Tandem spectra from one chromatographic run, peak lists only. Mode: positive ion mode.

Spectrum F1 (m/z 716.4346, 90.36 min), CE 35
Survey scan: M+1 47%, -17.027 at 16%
```
700.289:100;
699.287:72;
595.332:13;
596.335:9;
656.396:4;
593.151:3;
373.204:3;
594.141:2;
655.309:2;
551.472:2
```

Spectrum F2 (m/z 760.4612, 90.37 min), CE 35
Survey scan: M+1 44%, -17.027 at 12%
```
743.222:100;
639.248:15;
373.249:8;
655.399:6;
699.268:3;
637.107:3;
595.538:3;
551.118:2;
463.476:2;
503.121:2
```

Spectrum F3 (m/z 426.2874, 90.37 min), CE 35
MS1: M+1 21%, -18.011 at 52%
```
407.923:100;
281.065:26;
385.409:24;
390.935:24;
397.285:19;
332.214:17;
215.164:17;
406.372:16;
134.938:13;
265.322:12;
298.212:12;
377.407:11;
357.142:11;
233.061:10
```

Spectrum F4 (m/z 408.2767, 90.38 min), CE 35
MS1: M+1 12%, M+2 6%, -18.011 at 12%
```
341.200:100;
359.270:70;
343.699:60;
367.147:32;
157.093:30;
391.350:27;
319.063:27;
287.146:21;
373.091:21;
370.847:20;
183.151:20;
161.131:17;
297.882:15;
236.221:14
```

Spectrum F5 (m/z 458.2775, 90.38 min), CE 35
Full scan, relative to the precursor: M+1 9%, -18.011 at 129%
```
440.115:100;
412.063:25;
440.964:19;
427.044:16;
321.261:15;
339.304:11;
240.907:11;
310.156:9;
279.147:9;
423.192:8;
413.438:8;
427.653:8;
195.115:8;
289.110:7
```

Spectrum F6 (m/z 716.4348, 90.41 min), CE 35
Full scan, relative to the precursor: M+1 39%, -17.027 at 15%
```
699.230:100;
700.267:69;
595.246:17;
596.298:11;
373.397:6;
656.194:4;
594.230:4;
417.331:3;
374.233:3;
463.166:3;
612.446:3;
681.577:3;
708.507:3;
460.850:2
```

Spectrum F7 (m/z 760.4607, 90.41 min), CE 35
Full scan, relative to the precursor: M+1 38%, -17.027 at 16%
```
743.282:100;
639.287:13;
699.438:6;
400.966:4;
721.859:3;
373.120:3;
355.364:3;
251.126:3;
352.955:2;
308.948:2
```

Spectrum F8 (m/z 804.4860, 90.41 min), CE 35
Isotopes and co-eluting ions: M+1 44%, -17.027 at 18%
```
787.269:100;
373.276:15;
683.268:11;
743.236:6;
505.051:5;
787.946:5;
269.050:5;
442.860:4;
265.270:3;
637.198:3;
401.254:3;
699.637:3;
255.233:3;
798.800:2
```

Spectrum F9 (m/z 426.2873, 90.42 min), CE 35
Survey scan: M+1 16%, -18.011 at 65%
```
408.028:100;
409.141:40;
391.245:36;
231.162:27;
365.380:17;
409.985:16;
380.197:15;
360.388:13;
411.163:13;
354.276:13;
313.326:11;
281.164:10;
381.117:10;
398.438:9
```

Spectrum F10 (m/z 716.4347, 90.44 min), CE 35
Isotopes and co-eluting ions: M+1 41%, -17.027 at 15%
```
699.245:100;
700.352:89;
595.255:13;
596.249:12;
373.098:5;
680.957:4;
416.991:3;
611.268:3;
655.320:2;
352.955:2
```

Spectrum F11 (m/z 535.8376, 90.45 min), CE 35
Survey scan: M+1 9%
```
490.979:100;
424.155:96;
263.192:74;
518.411:66;
503.104:53;
506.334:49;
517.521:49;
516.734:48;
211.176:42;
367.320:42;
391.475:41;
465.170:40;
255.034:33;
499.547:21
```

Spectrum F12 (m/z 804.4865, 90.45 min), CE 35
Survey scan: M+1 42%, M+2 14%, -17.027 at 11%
```
787.296:100;
683.178:17;
373.166:10;
743.450:6;
416.865:4;
592.961:3;
311.195:3;
253.105:2;
505.420:2;
675.640:2;
417.473:2
```

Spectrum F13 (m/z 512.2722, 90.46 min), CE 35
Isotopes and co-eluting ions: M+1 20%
```
476.822:100;
434.054:95;
243.259:61;
470.930:48;
149.064:14
```

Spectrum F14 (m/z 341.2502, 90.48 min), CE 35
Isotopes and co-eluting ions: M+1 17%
```
323.285:100;
305.259:4;
247.258:4;
299.368:3;
187.124:3;
295.194:2;
172.957:2
```

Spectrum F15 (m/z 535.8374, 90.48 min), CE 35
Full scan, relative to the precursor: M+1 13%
```
490.058:100;
385.278:76;
443.448:57;
521.852:43;
517.479:42;
468.507:36;
447.447:26;
492.789:25;
451.738:17;
460.365:17;
518.749:16;
364.376:14;
307.336:11;
433.352:11
```

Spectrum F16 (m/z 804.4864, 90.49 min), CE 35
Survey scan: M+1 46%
```
787.340:100;
593.279:8;
443.526:7;
683.363:6;
311.367:6;
681.477:5;
295.314:4;
309.343:4;
396.845:4;
373.298:4;
314.857:3;
771.247:3;
419.330:3;
725.348:2
```

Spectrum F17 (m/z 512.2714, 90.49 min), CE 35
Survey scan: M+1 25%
```
494.358:100;
495.344:72;
480.360:65;
503.015:59;
470.877:41;
166.830:26;
376.313:22;
277.225:15;
372.206:11
```

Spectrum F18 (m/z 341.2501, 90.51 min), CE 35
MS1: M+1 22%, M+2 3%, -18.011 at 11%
```
323.271:100;
143.037:4;
247.238:4;
211.146:4;
187.078:3;
173.012:3;
305.377:3
```

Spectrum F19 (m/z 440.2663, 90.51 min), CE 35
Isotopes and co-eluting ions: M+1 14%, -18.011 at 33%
```
422.107:100;
391.276:27;
386.885:24;
353.387:22;
423.169:21;
394.321:14;
295.364:13;
357.247:12;
171.092:10;
175.051:9;
405.064:9;
185.131:9;
403.350:8;
229.291:8
```

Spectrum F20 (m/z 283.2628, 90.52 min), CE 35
```
265.185:100;
247.237:46;
224.902:15;
121.063:10;
211.209:9;
165.058:8;
213.038:7;
149.067:7;
147.165:6;
124.831:5;
248.313:4;
109.116:3;
122.953:3;
182.982:3
```

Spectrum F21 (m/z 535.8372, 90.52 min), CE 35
```
517.493:100;
493.829:51;
284.800:48;
521.304:46;
308.985:42;
449.346:40;
328.729:38;
499.992:25;
518.403:17;
387.464:15;
348.271:10;
312.318:10;
362.946:7;
346.782:7
```

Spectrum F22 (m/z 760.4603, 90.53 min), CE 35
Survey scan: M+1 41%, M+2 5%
```
744.380:100;
743.492:61;
700.268:20;
593.483:15;
640.266:11;
416.994:10;
373.274:8;
550.008:8;
639.255:8;
669.221:7;
490.094:6;
402.486:6;
288.222:6;
316.328:5
```

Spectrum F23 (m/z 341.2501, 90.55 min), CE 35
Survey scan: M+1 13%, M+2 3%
```
323.326:100;
305.262:4;
187.127:3;
299.164:3;
172.954:2
```

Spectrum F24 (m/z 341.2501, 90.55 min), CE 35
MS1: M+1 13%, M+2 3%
```
325.332:100;
301.278:7;
175.084:3
```

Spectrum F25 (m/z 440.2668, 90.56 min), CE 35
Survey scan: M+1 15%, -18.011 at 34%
```
422.321:100;
263.173:31;
409.202:28;
277.239:20;
405.033:15;
386.330:14;
370.907:12;
348.249:12;
185.065:12;
145.156:11;
254.276:10;
423.283:10;
390.351:9;
353.115:9
```

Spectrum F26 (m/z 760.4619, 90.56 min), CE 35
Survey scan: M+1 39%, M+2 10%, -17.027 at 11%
```
744.515:100;
743.788:89;
656.069:19;
640.244:12;
593.164:10;
403.209:9;
504.216:8;
359.288:7;
235.216:6;
371.051:6;
460.892:5;
441.168:5;
417.460:4;
309.298:4
```

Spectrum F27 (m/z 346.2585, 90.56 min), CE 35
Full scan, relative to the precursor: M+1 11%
```
279.275:100;
328.266:91;
227.183:55;
310.077:43;
329.043:40;
251.199:34;
297.119:26;
209.232:24;
241.267:21;
314.851:18;
327.359:18;
183.112:17;
274.915:16;
237.113:16
```

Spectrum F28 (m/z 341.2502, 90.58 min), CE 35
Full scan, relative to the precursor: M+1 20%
```
325.283:100;
307.273:4;
324.131:4;
248.972:4;
301.203:3;
311.055:2
```

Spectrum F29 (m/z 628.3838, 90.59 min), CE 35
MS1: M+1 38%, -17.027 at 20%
```
611.295:100;
507.252:14;
593.423:2
```

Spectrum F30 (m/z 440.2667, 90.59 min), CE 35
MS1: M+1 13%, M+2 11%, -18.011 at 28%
```
422.314:100;
404.974:28;
353.256:24;
433.478:22;
386.821:15;
355.024:15;
211.214:14;
402.921:13;
398.254:12;
237.184:12;
381.102:10;
403.944:10;
132.880:9;
423.253:7
```

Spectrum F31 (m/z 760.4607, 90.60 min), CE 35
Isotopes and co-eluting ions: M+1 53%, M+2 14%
```
744.326:100;
743.071:11;
374.369:7;
640.295:6;
552.463:5;
715.188:4;
729.771:4;
308.945:4;
309.746:3;
631.227:3;
657.143:3;
373.359:2;
639.497:2;
568.358:2
```

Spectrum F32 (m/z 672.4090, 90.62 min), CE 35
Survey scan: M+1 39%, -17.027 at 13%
```
655.248:100;
551.299:22;
373.292:4;
567.170:4;
445.214:2;
549.015:2
```

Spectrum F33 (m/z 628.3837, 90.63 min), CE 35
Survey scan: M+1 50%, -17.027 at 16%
```
611.281:100;
507.374:11;
417.157:3;
225.000:2
```

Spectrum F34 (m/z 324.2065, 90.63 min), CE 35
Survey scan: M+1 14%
```
268.226:100;
212.139:2
```

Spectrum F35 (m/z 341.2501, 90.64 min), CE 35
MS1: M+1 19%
```
325.339:100;
307.315:6;
151.044:3;
175.000:3;
249.183:3;
283.351:2
```

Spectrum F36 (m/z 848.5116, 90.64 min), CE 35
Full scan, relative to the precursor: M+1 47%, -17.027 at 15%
```
831.248:100;
727.017:14;
373.356:11;
271.001:10;
312.871:8;
627.483:7;
727.694:6;
611.333:5;
326.359:5;
265.073:5;
639.482:4;
563.659:4;
672.569:4;
787.467:3
```

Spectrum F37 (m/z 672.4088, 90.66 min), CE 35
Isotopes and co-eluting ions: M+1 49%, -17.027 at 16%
```
655.249:100;
551.375:20;
373.143:8;
637.468:4;
549.271:4;
567.175:3;
663.708:3;
445.239:3;
653.504:2;
417.117:2
```

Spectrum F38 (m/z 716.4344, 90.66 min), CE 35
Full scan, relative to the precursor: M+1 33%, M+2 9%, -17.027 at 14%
```
699.382:100;
595.367:12;
698.477:9;
373.291:7;
593.366:6;
463.252:4;
611.569:4;
590.193:3;
681.324:3;
655.541:3;
460.905:3;
612.374:2
```

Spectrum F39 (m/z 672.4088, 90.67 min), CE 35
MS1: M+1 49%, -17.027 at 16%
```
656.357:100;
655.539:30;
552.301:16;
612.277:4;
654.676:3;
551.422:3;
653.859:2
```

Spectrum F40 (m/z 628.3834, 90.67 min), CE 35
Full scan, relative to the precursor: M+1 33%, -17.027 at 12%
```
611.236:100;
507.250:16;
505.034:4;
416.975:3
```

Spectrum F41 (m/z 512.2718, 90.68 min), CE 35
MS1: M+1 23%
```
482.692:100;
477.505:41;
452.827:28;
494.474:27;
405.013:19;
310.919:15;
495.332:13;
280.909:12;
476.440:11;
481.258:10
```

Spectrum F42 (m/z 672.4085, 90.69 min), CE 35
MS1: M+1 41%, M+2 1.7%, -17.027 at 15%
```
655.237:100;
551.266:8;
373.146:3;
611.251:3;
549.287:2
```

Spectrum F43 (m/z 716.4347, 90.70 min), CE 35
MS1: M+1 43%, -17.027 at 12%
```
699.314:100;
595.237:11;
373.241:5;
417.051:3;
655.426:3;
611.197:3;
312.906:3;
681.441:2;
463.385:2
```

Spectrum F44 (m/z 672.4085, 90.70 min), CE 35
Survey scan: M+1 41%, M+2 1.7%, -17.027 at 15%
```
656.247:100;
552.384:12;
551.148:5;
568.393:4;
391.209:3;
533.199:3;
637.561:3;
309.290:2;
421.400:2
```

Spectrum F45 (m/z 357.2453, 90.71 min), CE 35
```
341.295:100;
251.216:35;
247.269:7;
323.315:4;
187.133:3;
315.183:3;
135.170:3
```

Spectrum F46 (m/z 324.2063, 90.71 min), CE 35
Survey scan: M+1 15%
```
268.159:100;
212.042:3
```

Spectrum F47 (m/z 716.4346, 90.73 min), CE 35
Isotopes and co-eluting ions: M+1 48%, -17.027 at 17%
```
699.312:100;
595.202:13;
417.144:6;
593.363:3;
401.324:3;
373.387:2;
353.366:2
```

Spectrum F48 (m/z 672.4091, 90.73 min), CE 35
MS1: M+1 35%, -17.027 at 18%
```
656.302:100;
655.331:28;
552.381:14;
551.251:7;
549.957:3;
373.244:3;
523.264:3;
374.238:3;
638.255:2
```

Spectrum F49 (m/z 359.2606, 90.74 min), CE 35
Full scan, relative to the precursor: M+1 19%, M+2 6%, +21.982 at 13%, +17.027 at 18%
```
341.240:100;
251.206:44;
265.252:15;
233.279:4;
328.355:3;
315.216:3;
323.113:2
```

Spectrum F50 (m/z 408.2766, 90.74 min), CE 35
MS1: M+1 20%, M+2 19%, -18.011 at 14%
```
343.125:100;
390.234:73;
390.996:69;
318.844:66;
358.724:33;
265.193:33;
307.915:29;
392.424:27;
357.310:24;
355.007:21;
377.302:19;
362.248:19;
284.874:16;
195.170:16
```

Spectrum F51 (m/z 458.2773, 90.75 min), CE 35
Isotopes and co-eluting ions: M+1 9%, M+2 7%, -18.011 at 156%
```
440.251:100;
422.791:89;
417.216:88;
427.194:70;
173.020:57;
436.779:51;
237.990:45;
430.924:40;
441.060:37;
434.189:36;
208.003:35;
191.920:34;
205.231:34;
272.945:29
```

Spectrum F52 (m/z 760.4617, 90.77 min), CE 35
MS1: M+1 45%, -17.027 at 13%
```
743.332:100;
639.403:14;
742.656:11;
699.520:7;
549.332:7;
489.376:6;
373.302:5;
593.247:5;
655.150:5;
299.308:4;
417.208:3;
463.283:3;
601.368:3;
265.156:3
```

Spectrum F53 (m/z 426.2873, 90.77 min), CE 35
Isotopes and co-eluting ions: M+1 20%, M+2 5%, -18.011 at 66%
```
408.123:100;
409.344:44;
384.769:28;
245.192:28;
391.677:26;
215.197:22;
382.009:14;
310.102:14;
390.213:13;
385.426:13;
159.135:13;
339.345:12;
251.969:11;
332.370:9
```

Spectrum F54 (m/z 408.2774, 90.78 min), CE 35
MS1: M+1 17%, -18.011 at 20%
```
359.000:100;
318.937:93;
377.374:55;
363.870:52;
341.389:44;
383.912:43;
391.331:40;
265.262:35;
390.287:31;
281.279:21;
143.888:16;
177.018:16;
344.838:16;
166.927:15
```

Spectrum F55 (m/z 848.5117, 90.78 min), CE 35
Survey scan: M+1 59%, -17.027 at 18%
```
831.291:100;
762.196:21;
352.978:14;
727.555:14;
429.294:11;
549.326:9;
743.219:8;
677.237:8;
417.197:7;
700.738:6;
544.176:5;
373.198:5;
744.501:5;
831.931:5
```

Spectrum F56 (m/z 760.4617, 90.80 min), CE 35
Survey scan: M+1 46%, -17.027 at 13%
```
743.342:100;
639.015:9;
269.042:9;
373.245:8;
445.324:6;
742.130:5;
313.087:5;
397.295:4;
725.517:4;
609.028:3;
685.288:3;
656.024:3;
619.471:3;
621.579:3
```

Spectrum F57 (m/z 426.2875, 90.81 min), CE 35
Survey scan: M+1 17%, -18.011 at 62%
```
408.287:100;
240.100:11;
281.272:11;
384.961:10;
327.325:6;
377.233:6;
409.300:6;
299.235:6;
339.281:6;
370.222:5;
314.128:5;
342.167:5;
390.473:4;
133.029:4
```

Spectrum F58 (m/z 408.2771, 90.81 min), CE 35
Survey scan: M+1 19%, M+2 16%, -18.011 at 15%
```
390.104:100;
359.264:67;
354.299:57;
173.133:54;
372.344:47;
162.884:44;
367.400:42;
223.074:38;
254.194:34;
390.748:33;
263.126:30;
343.345:29;
273.920:28;
222.211:28
```

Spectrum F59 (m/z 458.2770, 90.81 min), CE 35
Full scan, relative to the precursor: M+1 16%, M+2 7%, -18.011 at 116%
```
440.468:100;
358.044:68;
408.993:62;
441.347:49;
427.250:48;
256.899:37;
304.138:33;
315.208:27;
128.981:23;
423.470:20;
412.241:19;
414.431:18;
395.061:17;
278.162:16
```

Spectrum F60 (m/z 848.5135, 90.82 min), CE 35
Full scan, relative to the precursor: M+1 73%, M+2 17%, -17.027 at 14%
```
831.244:100;
727.181:12;
639.560:6;
419.212:5;
787.541:5;
373.199:4;
396.931:4;
768.280:4;
831.867:3;
807.116:3;
689.581:3;
727.785:2;
792.583:2;
458.490:2
```

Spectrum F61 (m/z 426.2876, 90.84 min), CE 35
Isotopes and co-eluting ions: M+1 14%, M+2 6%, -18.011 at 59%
```
408.026:100;
384.463:46;
368.373:38;
377.245:36;
239.205:34;
329.313:27;
409.428:24;
285.084:20;
259.236:20;
299.754:14;
403.772:12;
195.007:11;
335.406:11;
196.969:10
```

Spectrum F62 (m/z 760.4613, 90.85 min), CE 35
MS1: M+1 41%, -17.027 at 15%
```
743.281:100;
639.281:19;
699.317:9;
373.396:6;
417.163:5;
339.031:3;
741.919:3;
445.019:3;
655.175:2;
611.258:2;
724.392:2;
309.032:2;
616.309:2
```

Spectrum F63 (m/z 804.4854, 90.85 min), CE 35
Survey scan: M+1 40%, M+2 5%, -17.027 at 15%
```
787.279:100;
592.814:12;
485.262:11;
373.022:6;
637.614:3;
327.036:3
```

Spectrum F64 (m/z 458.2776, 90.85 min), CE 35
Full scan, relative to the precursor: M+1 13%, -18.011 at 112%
```
439.663:100;
440.462:74;
422.774:34;
406.789:33;
409.246:28;
441.355:24;
416.924:19;
435.908:18;
414.310:17;
426.783:17;
206.889:14;
167.161:13;
279.254:12;
412.493:11
```

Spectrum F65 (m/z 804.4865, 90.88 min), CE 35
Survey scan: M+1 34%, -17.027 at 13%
```
787.210:100;
683.266:14;
264.966:6;
587.277:6;
577.077:4;
416.855:4;
634.398:4;
533.438:4;
593.306:4;
309.129:4;
367.182:3;
743.594:3;
699.076:3;
419.211:3
```

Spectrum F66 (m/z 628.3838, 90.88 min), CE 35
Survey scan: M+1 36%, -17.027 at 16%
```
611.243:100;
612.301:53;
507.240:11;
508.271:5
```

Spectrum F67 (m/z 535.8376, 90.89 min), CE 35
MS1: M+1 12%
```
417.245:100;
174.809:88;
356.884:62;
460.527:55;
517.243:54;
445.221:45;
464.456:45;
504.431:37;
489.939:37;
518.292:32;
500.143:27;
493.596:26;
473.378:20;
489.117:18
```

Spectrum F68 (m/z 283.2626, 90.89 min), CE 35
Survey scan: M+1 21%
```
265.267:100;
247.286:40;
225.016:17;
135.024:11;
94.949:8;
121.030:7;
149.160:7;
132.962:7;
241.200:6;
204.981:6;
177.094:5;
165.163:5;
183.220:5;
239.294:5
```

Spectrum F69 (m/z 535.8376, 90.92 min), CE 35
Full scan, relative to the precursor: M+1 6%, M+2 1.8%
```
420.169:100;
518.432:92;
491.362:88;
482.281:57;
422.322:55;
384.858:49;
517.750:48;
483.922:38;
340.996:36;
501.172:35;
496.004:31;
475.249:30;
321.259:28;
363.227:22
```

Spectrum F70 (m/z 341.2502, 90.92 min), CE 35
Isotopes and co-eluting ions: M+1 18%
```
323.379:100;
305.312:5;
247.271:5;
187.000:3;
313.345:3
```

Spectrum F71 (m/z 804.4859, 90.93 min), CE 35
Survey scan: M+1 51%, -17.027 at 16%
```
787.336:100;
683.344:24;
786.668:14;
373.180:9;
699.247:6;
743.089:4;
399.071:4;
309.142:3;
639.534:3;
445.300:3;
681.795:2;
619.363:2;
416.926:2
```

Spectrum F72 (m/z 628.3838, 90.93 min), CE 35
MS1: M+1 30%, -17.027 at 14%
```
611.220:100;
612.302:55;
507.160:9;
508.131:5
```

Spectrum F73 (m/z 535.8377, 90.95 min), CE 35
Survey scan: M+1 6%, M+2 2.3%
```
503.941:100;
281.119:56;
492.462:55;
520.065:51;
517.298:47;
518.737:46;
479.665:33;
394.068:31;
341.138:17;
505.169:17;
457.884:17;
335.655:16;
388.887:16;
502.989:15
```

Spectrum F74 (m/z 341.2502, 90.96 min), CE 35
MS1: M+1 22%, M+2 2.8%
```
323.393:100;
247.218:4;
299.264:3;
313.075:3;
187.030:3;
322.731:3;
305.230:3;
245.279:3;
295.193:2
```

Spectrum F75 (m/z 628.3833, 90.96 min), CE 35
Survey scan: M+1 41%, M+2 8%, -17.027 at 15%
```
611.228:100;
612.298:54;
507.204:11;
508.343:9
```

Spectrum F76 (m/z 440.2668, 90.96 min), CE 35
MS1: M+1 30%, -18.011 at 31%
```
421.674:100;
422.350:69;
409.164:35;
349.403:33;
365.920:30;
277.101:25;
427.065:24;
227.210:22;
404.343:22;
386.830:21;
281.167:18;
423.471:17;
279.318:17;
175.184:16
```

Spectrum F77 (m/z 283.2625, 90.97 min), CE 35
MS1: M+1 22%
```
265.136:100;
247.239:72;
225.088:18;
135.000:14;
121.112:13;
241.809:13;
239.234:10;
132.863:10;
177.123:10;
149.106:9;
191.072:9;
227.058:8;
164.985:7;
123.052:7
```

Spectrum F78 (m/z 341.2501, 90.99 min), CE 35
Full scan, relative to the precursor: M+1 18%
```
323.279:100;
305.299:5;
247.230:3;
313.341:3;
187.050:3;
295.350:3;
168.941:3
```

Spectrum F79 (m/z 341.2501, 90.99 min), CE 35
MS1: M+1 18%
```
325.371:100;
324.712:7;
307.311:7;
301.213:6;
175.036:5;
123.145:3;
247.253:2
```

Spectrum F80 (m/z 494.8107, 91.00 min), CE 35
```
453.846:100;
471.299:6;
477.378:4;
476.286:3
```

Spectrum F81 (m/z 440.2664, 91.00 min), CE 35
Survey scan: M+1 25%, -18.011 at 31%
```
422.090:100;
421.095:25;
231.159:23;
326.996:22;
423.232:17;
175.197:14;
335.262:12;
363.161:12;
389.146:9;
287.348:8;
325.255:6;
376.100:6;
189.139:6;
277.046:6
```

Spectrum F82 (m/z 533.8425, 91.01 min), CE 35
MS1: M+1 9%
```
396.162:100;
367.261:81;
311.189:72;
505.320:71;
491.350:63;
515.198:32;
516.590:26;
471.327:18;
404.412:15;
341.143:12
```

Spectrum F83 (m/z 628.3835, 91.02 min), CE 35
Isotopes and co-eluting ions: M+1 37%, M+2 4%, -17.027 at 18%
```
611.288:100;
507.233:11;
373.308:3
```

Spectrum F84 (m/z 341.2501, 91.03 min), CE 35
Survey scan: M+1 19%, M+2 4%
```
325.263:100;
307.179:8;
301.336:7;
249.187:3;
175.113:2;
137.023:2
```

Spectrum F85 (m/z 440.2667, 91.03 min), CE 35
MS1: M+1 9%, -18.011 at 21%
```
404.838:100;
422.436:75;
423.164:48;
221.257:35;
224.981:33;
235.208:24;
273.266:24;
289.086:19;
394.130:13;
395.380:13;
282.257:12;
146.892:11;
281.345:9;
267.324:7
```

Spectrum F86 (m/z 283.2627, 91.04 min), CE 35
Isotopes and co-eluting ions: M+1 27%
```
265.243:100;
247.220:50;
225.012:19;
148.974:15;
135.055:12;
239.224:11;
100.986:11;
241.769:9;
177.085:8;
121.032:7;
163.080:6;
108.949:5;
151.175:5;
227.059:4
```

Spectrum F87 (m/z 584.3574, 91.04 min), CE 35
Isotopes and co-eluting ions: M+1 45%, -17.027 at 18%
```
567.179:100;
463.269:11
```

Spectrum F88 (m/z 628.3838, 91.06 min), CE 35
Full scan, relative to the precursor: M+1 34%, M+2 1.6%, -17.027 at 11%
```
611.210:100;
507.309:14
```

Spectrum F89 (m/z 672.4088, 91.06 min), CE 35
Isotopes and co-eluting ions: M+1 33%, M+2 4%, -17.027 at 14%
```
655.384:100;
551.240:20;
654.759:13;
373.374:4;
548.989:4;
653.492:2
```

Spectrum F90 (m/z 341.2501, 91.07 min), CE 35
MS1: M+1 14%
```
325.277:100;
301.331:5;
307.382:4;
249.091:3;
247.150:3;
123.091:2
```

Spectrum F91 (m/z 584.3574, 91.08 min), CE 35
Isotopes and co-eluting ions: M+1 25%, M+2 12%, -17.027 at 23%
```
567.202:100;
463.280:9;
503.509:2
```

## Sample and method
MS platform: LTQ-FT (Thermo Fisher Scientific)
Run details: blank injection
Dataset: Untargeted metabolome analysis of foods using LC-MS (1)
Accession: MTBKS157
